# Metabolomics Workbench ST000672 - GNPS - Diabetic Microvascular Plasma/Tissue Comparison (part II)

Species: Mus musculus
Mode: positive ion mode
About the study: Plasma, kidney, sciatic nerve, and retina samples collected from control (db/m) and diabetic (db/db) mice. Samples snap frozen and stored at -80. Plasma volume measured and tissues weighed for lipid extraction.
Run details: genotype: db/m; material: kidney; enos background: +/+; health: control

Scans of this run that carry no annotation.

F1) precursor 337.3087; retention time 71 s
**++++ above 60% of base peak** 279.0927, 59.0628
**+++ 25-60%** 216.9448, 254.1502, 236.1382
**++ 5-25%** 84.0859, 109.0954, 319.3051, 319.2629, 107.0839, 235.1479, 221.1180, 194.1147, 216.9705, 93.0756, 277.0006
**+ below 5%** 254.1092, 252.1623, 56.9652, 209.1861

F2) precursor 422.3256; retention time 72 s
**++++ above 60% of base peak** 422.3251
**++ 5-25%** 219.1708, 85.0299, 362.2334
**+ below 5%** 184.0727, 405.3382, 100.1094, 368.1849, 302.0001, 363.2603, 327.0437, 81.0714, 125.0012, 405.2578, 83.0837, 144.1059

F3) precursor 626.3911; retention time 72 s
**++++ above 60% of base peak** 568.3361
**+++ 25-60%** 184.0721
**++ 5-25%** 626.3868, 503.1848
**+ below 5%** 550.3279

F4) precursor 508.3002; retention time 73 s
**++++ above 60% of base peak** 508.3024
**++ 5-25%** 184.0714, 490.2848, 367.2825, 313.2704, 88.1143, 270.0731, 465.2715, 490.3098
**+ below 5%** 148.0371, 85.1084, 313.2873

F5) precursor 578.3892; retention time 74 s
**++++ above 60% of base peak** 520.3378
**+++ 25-60%** 184.0727
**++ 5-25%** 578.3964

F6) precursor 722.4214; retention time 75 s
**++++ above 60% of base peak** 722.4250
**++ 5-25%** 184.0742, 662.1992, 704.4194, 705.4576
**+ below 5%** 539.3252, 291.2275, 661.1827, 704.3853, 663.2667, 705.5152, 661.1597, 664.4595, 385.2147, 705.4858, 663.3241, 604.3354, 591.3392, 503.1898, 496.3491, 478.3312, 133.0882

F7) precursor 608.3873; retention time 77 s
**++++ above 60% of base peak** 608.3843
**+++ 25-60%** 184.0726
**++ 5-25%** 548.2582, 487.2101
**+ below 5%** 449.3227, 467.3321, 521.3351, 591.2861, 549.2368, 590.3358

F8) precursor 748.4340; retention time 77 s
**++++ above 60% of base peak** 712.4106
**+++ 25-60%** 730.4126, 184.0728, 689.3190
**++ 5-25%** 565.3363, 690.3881, 671.3135, 746.0623, 688.2859
**+ below 5%** 731.3919

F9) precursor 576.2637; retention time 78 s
**++++ above 60% of base peak** 576.2663
**++ 5-25%** 533.2247, 435.2430, 479.3931, 435.3066, 479.1880, 496.4098, 487.2351
**+ below 5%** 413.2614, 559.3069, 364.2687, 487.2119, 559.3937, 313.2739, 213.0764, 455.1956, 164.0057, 184.0725, 120.9660, 364.2502, 496.4294, 166.0789

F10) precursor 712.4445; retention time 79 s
**++++ above 60% of base peak** 654.3954, 184.0724, 618.3792
**+++ 25-60%** 694.3985, 653.3201, 694.4289
**++ 5-25%** 636.3877, 529.3522, 529.3120
**+ below 5%** 653.3652, 608.3868, 590.3089

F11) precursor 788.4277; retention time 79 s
**++++ above 60% of base peak** 788.4373
**++ 5-25%** 730.4191, 729.3509, 184.0720, 770.4160, 770.4540
**+ below 5%** 752.4077, 728.3890, 605.3862, 605.3467, 752.4459, 728.3198, 587.3586, 711.3390, 729.3755, 639.3189, 754.4173, 698.4019, 665.2682, 620.3477, 604.3517, 770.3777

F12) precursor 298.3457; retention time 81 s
**++++ above 60% of base peak** 298.3461, 280.2617
**++ 5-25%** 250.2518, 262.2502
**+ below 5%** 186.2172, 158.1914

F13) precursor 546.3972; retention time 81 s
**++++ above 60% of base peak** 184.0717
**+++ 25-60%** 529.3654
**++ 5-25%** 291.2309, 528.3330, 403.2362

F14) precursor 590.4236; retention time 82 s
**++++ above 60% of base peak** 590.4189
**+++ 25-60%** 531.2429, 573.3968
**++ 5-25%** 449.3218, 447.2499, 291.2294
**+ below 5%** 184.0738, 572.3182, 407.2612, 177.1110, 247.2077, 133.0857, 121.0647, 335.2535, 146.9819, 165.0926, 385.2830, 449.2929, 385.2650, 86.1000, 209.1072

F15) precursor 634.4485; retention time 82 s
**++++ above 60% of base peak** 634.4449
**++ 5-25%** 617.4213, 184.0729, 616.3912
**+ below 5%** 493.3514, 291.2304, 247.2041, 133.0880, 575.3000, 271.1245, 177.1104, 616.3203, 573.4026, 599.3190, 165.0964, 574.3212, 617.3159, 411.3168, 89.0616, 574.2611, 335.2475, 491.2734

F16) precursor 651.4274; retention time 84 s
**++++ above 60% of base peak** 634.3780, 184.0742
**+++ 25-60%** 616.3951
**++ 5-25%** 633.4031, 633.3511, 185.0781, 633.3751, 607.4084, 633.3256
**+ below 5%** 616.3226, 615.3644

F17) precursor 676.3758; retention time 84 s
**++++ above 60% of base peak** 676.3775
**+++ 25-60%** 617.3018
**++ 5-25%** 493.3086
**+ below 5%** 184.0748, 449.2872

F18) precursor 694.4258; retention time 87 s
**++++ above 60% of base peak** 694.4216, 658.4036
**+++ 25-60%** 184.0726
**++ 5-25%** 676.4102
**+ below 5%** 636.3887

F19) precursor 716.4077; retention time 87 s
**++++ above 60% of base peak** 716.4072
**+++ 25-60%** 657.3306
**++ 5-25%** 533.3414
**+ below 5%** 184.0703, 698.4302, 658.4028

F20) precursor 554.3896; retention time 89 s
**++++ above 60% of base peak** 496.3364
**+++ 25-60%** 184.0721
**++ 5-25%** 554.3904, 413.2689
**+ below 5%** 478.3256

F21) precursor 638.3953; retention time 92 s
**++++ above 60% of base peak** 638.3935
**+++ 25-60%** 580.3585, 184.0733
**++ 5-25%** 620.3802, 497.3456, 621.3936
**+ below 5%** 461.3266, 602.3506, 496.3386, 185.0753, 602.3305, 461.3081, 534.2820, 341.3125

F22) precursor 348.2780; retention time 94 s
**++++ above 60% of base peak** 348.2809
**+++ 25-60%** 331.0026
**++ 5-25%** 98.9847, 306.2419, 252.9959, 113.0611, 331.2870, 176.9892, 331.2629
**+ below 5%** 174.9910, 313.2614, 136.0584, 254.9899, 313.2327, 313.2753, 174.0862, 331.1585, 288.2326, 201.1193, 184.0728, 307.2224, 290.2118

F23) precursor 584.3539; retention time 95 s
**++++ above 60% of base peak** 584.3508
**+++ 25-60%** 497.3392, 184.0721
**++ 5-25%** 496.3380
**+ below 5%** 566.3188

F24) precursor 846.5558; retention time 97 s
**++++ above 60% of base peak** 518.3188
**++ 5-25%** 459.2451

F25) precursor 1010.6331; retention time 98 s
**++++ above 60% of base peak** 1010.6357
**++ 5-25%** 952.5313
**+ below 5%** 762.9755, 926.5051, 518.3099, 950.5192, 184.0744, 1007.4012, 104.1071, 534.2867, 934.5164, 763.4774, 496.3487, 497.3456, 952.5970, 932.5154, 496.3074, 519.3335, 496.3306, 976.5086, 926.5405, 515.3150

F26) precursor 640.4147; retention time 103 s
**++++ above 60% of base peak** 640.4130, 604.3934
**+++ 25-60%** 184.0729
**++ 5-25%** 622.3993, 482.3574

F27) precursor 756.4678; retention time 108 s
**++++ above 60% of base peak** 697.3637, 573.3726
**+++ 25-60%** 184.0726
**++ 5-25%** 738.4279, 738.4661, 738.3894, 696.3563
**+ below 5%** 698.4337, 696.4122

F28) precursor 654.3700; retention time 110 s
**++++ above 60% of base peak** 654.3747
**++ 5-25%** 595.3004, 594.3735, 471.3045, 184.0729, 619.3768
**+ below 5%** 497.3406, 636.3890, 496.3342, 637.3834, 604.4034, 469.3512, 596.3843, 652.2977, 185.0754, 637.4087

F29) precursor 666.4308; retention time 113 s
**++++ above 60% of base peak** 666.4211
**+++ 25-60%** 608.3850, 184.0731
**++ 5-25%** 630.4035, 481.3486
**+ below 5%** 648.3727, 475.3440, 648.4311, 607.3285, 185.0754, 496.3401, 483.3648, 483.3345, 616.3616, 606.3358, 489.3526, 567.3922, 631.3589, 622.4148, 465.3175, 606.3681, 649.3868

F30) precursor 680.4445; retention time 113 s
**++++ above 60% of base peak** 680.4406
**+++ 25-60%** 644.4236, 184.0726
**++ 5-25%** 622.3853, 604.3968
**+ below 5%** 662.4263, 621.3135, 497.3236

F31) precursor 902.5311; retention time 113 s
**++++ above 60% of base peak** 902.5331
**++ 5-25%** 884.5193, 184.0728
**+ below 5%** 866.5064, 784.4778, 866.4798, 848.5035, 868.5103, 826.4821, 580.3629, 856.5001, 828.4991, 660.4116

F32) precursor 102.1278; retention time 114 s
**++++ above 60% of base peak** 102.1293
**+++ 25-60%** 60.0481
**++ 5-25%** 60.0841

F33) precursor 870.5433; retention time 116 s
**++++ above 60% of base peak** 870.5417
**+++ 25-60%** 852.5321
**++ 5-25%** 184.0726
**+ below 5%** 834.5197, 808.5494

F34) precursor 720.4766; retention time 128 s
**++++ above 60% of base peak** 720.4677
**+++ 25-60%** 684.4559, 184.0726
**++ 5-25%** 644.4286, 702.4586, 662.4322
**+ below 5%** 661.3535, 702.4144

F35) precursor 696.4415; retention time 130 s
**++++ above 60% of base peak** 618.3730, 184.0722
**+++ 25-60%** 660.4163, 637.3408
**++ 5-25%** 678.4147, 513.3445, 636.3807, 661.4131, 678.3599, 609.3944, 638.4029, 537.3499, 636.4097, 581.5244
**+ below 5%** 635.3199, 660.3398

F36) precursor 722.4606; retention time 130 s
**++++ above 60% of base peak** 722.4509
**+++ 25-60%** 686.4372
**++ 5-25%** 184.0724, 704.4401
**+ below 5%** 664.4180, 663.3605

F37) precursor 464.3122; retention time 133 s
**++++ above 60% of base peak** 464.3068
**++ 5-25%** 292.2985, 310.3100, 446.3001
**+ below 5%** 303.2299, 390.2702, 320.2558, 447.3270, 184.0769, 390.2856, 173.0168, 321.2372, 321.2482, 171.1383, 302.2829, 142.0230

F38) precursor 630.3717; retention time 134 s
**++++ above 60% of base peak** 630.3733
**+++ 25-60%** 571.2968
**++ 5-25%** 489.3547, 447.3087
**+ below 5%** 184.0717, 612.3543

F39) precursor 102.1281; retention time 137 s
**++++ above 60% of base peak** 102.1293
**+++ 25-60%** 60.0479, 60.0836

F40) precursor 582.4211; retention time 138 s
**++++ above 60% of base peak** 524.3685
**++ 5-25%** 582.4182, 184.0716, 506.3564

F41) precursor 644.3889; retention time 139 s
**++++ above 60% of base peak** 184.0725, 503.3751
**++ 5-25%** 339.2927, 585.3063, 459.2869, 461.3104
**+ below 5%** 125.0006, 626.3625

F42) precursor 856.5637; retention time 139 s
**++++ above 60% of base peak** 856.5618
**+++ 25-60%** 838.5529
**++ 5-25%** 184.0724
**+ below 5%** 820.5194, 794.5620, 797.4614

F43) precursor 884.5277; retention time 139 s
**++++ above 60% of base peak** 884.5211
**++ 5-25%** 848.5029, 866.5120, 184.0725
**+ below 5%** 825.4482, 652.3768, 606.3752, 850.5294, 866.4482

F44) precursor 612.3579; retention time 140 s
**++++ above 60% of base peak** 525.3713
**+++ 25-60%** 524.3685
**++ 5-25%** 184.0731, 594.3752, 341.3027, 230.0598
**+ below 5%** 594.3405

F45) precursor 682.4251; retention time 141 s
**++++ above 60% of base peak** 682.4201
**++ 5-25%** 622.3352, 184.0732, 604.3928
**+ below 5%** 566.3758, 646.3946, 612.3929, 562.3310, 623.3318, 499.3430, 664.4277, 622.4072, 541.3790, 341.3004, 664.3867, 623.3533, 505.3895

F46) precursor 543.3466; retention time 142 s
**++++ above 60% of base peak** 543.3407
**++ 5-25%** 506.3587, 104.1084
**+ below 5%** 513.8033, 459.2167, 341.2998, 162.9464, 506.2968, 323.2292, 240.1056, 503.2244, 316.9482, 86.0974, 507.3729, 447.2147, 447.2890, 184.0711, 504.7953, 541.6054, 341.3215, 477.2343, 286.9486

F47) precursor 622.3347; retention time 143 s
**++++ above 60% of base peak** 622.3365
**++ 5-25%** 184.0727, 562.3169, 506.2897
**+ below 5%** 459.2150, 104.1086, 447.2205, 481.3540, 503.2387, 162.9462, 323.2266, 604.3908

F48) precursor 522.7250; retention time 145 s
**++++ above 60% of base peak** 459.2146
**+++ 25-60%** 492.2934, 501.2981, 500.7996, 506.3589, 460.2217, 184.0735
**++ 5-25%** 477.2271, 491.7912, 364.2689, 136.9321, 104.1084, 478.2362, 323.2238, 192.9591, 492.3218, 447.2951, 341.3177

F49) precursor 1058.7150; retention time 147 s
**++++ above 60% of base peak** 1058.7096
**++ 5-25%** 1047.7280, 524.3692
**+ below 5%** 546.3533, 997.5424, 1040.5736, 785.4388, 797.0376, 1048.7473, 104.1097, 525.3746, 966.6124, 184.0713, 1055.3282, 506.3473, 998.5770, 997.5740, 538.3923, 805.0329, 1055.6678, 627.4664

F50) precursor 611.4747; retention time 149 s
**++++ above 60% of base peak** 524.3690
**++ 5-25%** 184.0730, 506.3591

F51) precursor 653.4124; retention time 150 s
**++++ above 60% of base peak** 653.4080
**+++ 25-60%** 477.3555
**++ 5-25%** 618.3735, 635.3943, 184.0733
**+ below 5%** 341.3018, 468.3634, 137.0583

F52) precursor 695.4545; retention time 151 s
**++++ above 60% of base peak** 695.4504
**+++ 25-60%** 660.4191
**++ 5-25%** 184.0728, 608.3924
**+ below 5%** 678.4429, 678.4177, 677.4402, 580.5316, 518.3852, 677.4622, 651.4371, 637.4384, 59.0631

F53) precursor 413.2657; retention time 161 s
**++++ above 60% of base peak** 413.2643
**+ below 5%** 184.0718, 101.1161, 100.1120, 301.1314, 175.0434, 59.0634, 173.0800, 59.0762, 132.1408

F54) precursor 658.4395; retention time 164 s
**++++ above 60% of base peak** 658.4343
**++ 5-25%** 184.0726, 517.3842
**+ below 5%** 640.3900, 313.2807, 599.3391, 277.1449, 364.2624, 599.3083

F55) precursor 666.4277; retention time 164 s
**++++ above 60% of base peak** 666.4272
**++ 5-25%** 184.0724, 608.3886
**+ below 5%** 525.3793, 525.4293, 483.3344, 606.3563, 353.2653, 507.3843, 630.3999, 648.4316, 608.4194, 454.3568, 341.3020, 336.3039, 336.1345, 481.3692, 185.0787

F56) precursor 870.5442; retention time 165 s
**++++ above 60% of base peak** 870.5429
**++ 5-25%** 852.5336, 184.0733, 834.5219
**+ below 5%** 808.5483, 478.3248, 836.5416

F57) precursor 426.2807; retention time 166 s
**++++ above 60% of base peak** 426.2797, 184.0732
**+ below 5%** 100.1117, 356.2114, 412.2462, 166.0619, 125.0015, 185.0794

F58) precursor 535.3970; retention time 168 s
**++++ above 60% of base peak** 535.3960
**+++ 25-60%** 526.8904
**++ 5-25%** 363.1733, 527.3825, 475.2942
**+ below 5%** 85.1007, 475.3403, 448.2401, 137.0607, 307.1165, 133.0780, 133.0976, 89.0636, 321.3529

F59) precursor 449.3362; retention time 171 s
**++++ above 60% of base peak** 449.3416, 59.0631
**+++ 25-60%** 184.0726
**++ 5-25%** 275.1863, 431.3464, 295.3154, 414.3469

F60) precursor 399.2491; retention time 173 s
**++++ above 60% of base peak** 399.2451, 338.9655
**+++ 25-60%** 299.1631, 199.0747
**++ 5-25%** 57.0813, 184.0705, 382.3362, 338.9990, 381.3209, 299.1482, 88.1185
**+ below 5%** 270.0971, 116.0500, 256.9512, 59.0621, 184.0902, 59.0697
